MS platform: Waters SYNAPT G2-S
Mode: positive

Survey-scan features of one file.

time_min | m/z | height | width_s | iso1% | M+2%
1.18 | 263.075 | 1.3e3 | 23 | - | -
1.18 | 171.088 | 1.3e3 | 15 | - | -
1.18 | 379.086 | 8.6e2 | 24 | - | -
1.18 | 221.065 | 8.4e2 | 20 | - | -
1.18 | 375.188 | 8.1e2 | 16 | - | -
1.18 | 287.100 | 7.5e2 | 32 | - | -
1.18 | 213.076 | 6.1e2 | 32 | - | -
1.18 | 242.102 | 5.7e2 | 24 | - | -
1.18 | 171.149 | 5.3e2 | 36 | - | -
1.24 | 267.078 | 2.1e3 | 16 | 31 | -
1.24 | 180.981 | 2.1e3 | 21 | - | -
1.24 | 406.097 | 1.5e3 | 25 | - | -
1.24 | 172.039 | 1.3e3 | 36 | - | -
1.24 | 369.080 | 1.3e3 | 16 | - | -
1.24 | 165.016 | 1.2e3 | 21 | - | -
1.24 | 385.118 | 1.2e3 | 33 | - | -
1.32 | 185.043 | 2.3e3 | 16 | - | -
1.32 | 237.087 | 1.3e3 | 23 | - | -
1.32 | 243.170 | 9.3e2 | 16 | - | -
1.32 | 301.079 | 6.7e2 | 36 | - | -
1.38 | 359.037 | 2.2e3 | 16 | - | -
1.38 | 237.018 | 2.0e3 | 20 | - | -
1.38 | 199.059 | 1.9e3 | 20 | - | -
1.38 | 187.058 | 1.8e3 | 20 | - | -
1.38 | 108.045 | 1.8e3 | 25 | - | -
1.38 | 140.082 | 1.7e3 | 25 | - | -
1.38 | 185.092 | 1.0e3 | 25 | - | -
1.46 | 205.053 | 3.0e3 | 28 | - | -
1.46 | 243.075 | 3.0e3 | 15 | - | -
1.46 | 110.060 | 2.4e3 | 20 | - | -
1.46 | 244.062 | 2.4e3 | 28 | - | -
1.46 | 139.003 | 1.9e3 | 23 | - | -
1.46 | 186.056 | 1.8e3 | 15 | - | -
1.46 | 273.095 | 1.7e3 | 20 | - | -
1.46 | 190.934 | 9.4e2 | 28 | - | -
1.46 | 413.265 | 5.7e2 | 40 | - | -
1.46 | 115.966 | 4.1e2 | 16 | - | -
1.52 | 279.095 | 2.8e3 | 23 | - | -
1.52 | 212.103 | 2.2e3 | 16 | - | -
1.52 | 113.964 | 1.3e3 | 40 | - | -
1.52 | 195.913 | 9.0e2 | 25 | - | -
1.52 | 243.120 | 8.5e2 | 12 | - | -
1.52 | 289.033 | 3.7e2 | 15 | - | -
1.52 | 177.958 | 3.3e2 | 23 | - | -
1.57 | 289.090 | 2.2e3 | 28 | - | -
1.65 | 226.069 | 3.1e3 | 32 | - | -
1.65 | 242.046 | 2.9e3 | 12 | - | -
1.65 | 533.238 | 2.3e3 | 20 | - | -
1.65 | 317.085 | 1.4e3 | 12 | - | -
1.71 | 165.066 | 3.1e3 | 13 | - | -
1.71 | 272.125 | 2.5e3 | 36 | - | -
1.71 | 210.076 | 2.0e3 | 17 | - | -
1.71 | 378.080 | 2.0e3 | 29 | - | -
1.71 | 137.988 | 1.0e3 | 37 | - | -
1.79 | 212.090 | 3.0e3 | 33 | - | -
1.79 | 469.093 | 2.1e3 | 20 | - | -
1.79 | 393.172 | 2.0e3 | 21 | - | -
1.79 | 140.070 | 1.9e3 | 32 | - | -
1.79 | 288.088 | 1.8e3 | 17 | - | -
1.85 | 241.069 | 2.9e3 | 13 | - | -
1.85 | 253.068 | 2.3e3 | 34 | - | -
1.85 | 125.071 | 2.0e3 | 36 | - | -
1.85 | 316.082 | 1.9e3 | 21 | - | -
1.85 | 186.020 | 1.9e3 | 29 | - | -
1.85 | 150.091 | 1.6e3 | 32 | - | -
1.94 | 194.081 | 3.1e3 | 33 | - | -
1.94 | 183.113 | 2.9e3 | 26 | - | -
1.94 | 340.147 | 2.8e3 | 21 | - | -
1.94 | 196.096 | 2.5e3 | 21 | - | -
1.94 | 204.067 | 2.4e3 | 29 | - | -
1.94 | 218.082 | 2.1e3 | 21 | - | -
1.94 | 178.086 | 1.9e3 | 26 | - | -
1.94 | 110.071 | 1.6e3 | 34 | - | -
1.94 | 197.093 | 1.5e3 | 34 | - | -
1.94 | 162.022 | 1.4e3 | 34 | - | -
2.00 | 304.121 | 3.0e3 | 29 | - | -
2.00 | 257.098 | 2.8e3 | 38 | - | -
2.00 | 211.108 | 2.7e3 | 26 | - | -
2.00 | 236.092 | 2.7e3 | 24 | - | -
2.00 | 339.069 | 2.6e3 | 37 | - | -
2.00 | 222.096 | 2.4e3 | 37 | - | -
2.00 | 199.095 | 2.2e3 | 38 | - | -
2.00 | 341.121 | 1.5e3 | 34 | - | -
2.06 | 306.138 | 2.7e3 | 46 | - | -
2.06 | 119.049 | 2.4e3 | 33 | - | -
2.06 | 443.152 | 2.3e3 | 45 | - | -
2.06 | 128.062 | 1.4e3 | 78 | - | -
2.14 | 429.170 | 3.1e3 | 45 | - | -
2.14 | 205.122 | 2.7e3 | 29 | - | -
2.14 | 409.110 | 2.6e3 | 41 | - | -
2.14 | 121.065 | 2.6e3 | 43 | - | -
2.14 | 189.091 | 2.5e3 | 29 | - | -
2.14 | 151.112 | 2.1e3 | 36 | - | -
2.14 | 131.086 | 2.0e3 | 90 | - | -
2.14 | 175.112 | 1.8e3 | 46 | - | -
2.14 | 344.115 | 1.2e3 | 29 | - | -
2.20 | 167.107 | 3.1e3 | 37 | - | -
2.20 | 189.126 | 2.9e3 | 45 | - | -
2.20 | 161.096 | 2.7e3 | 29 | - | -
2.20 | 133.065 | 2.0e3 | 67 | - | -
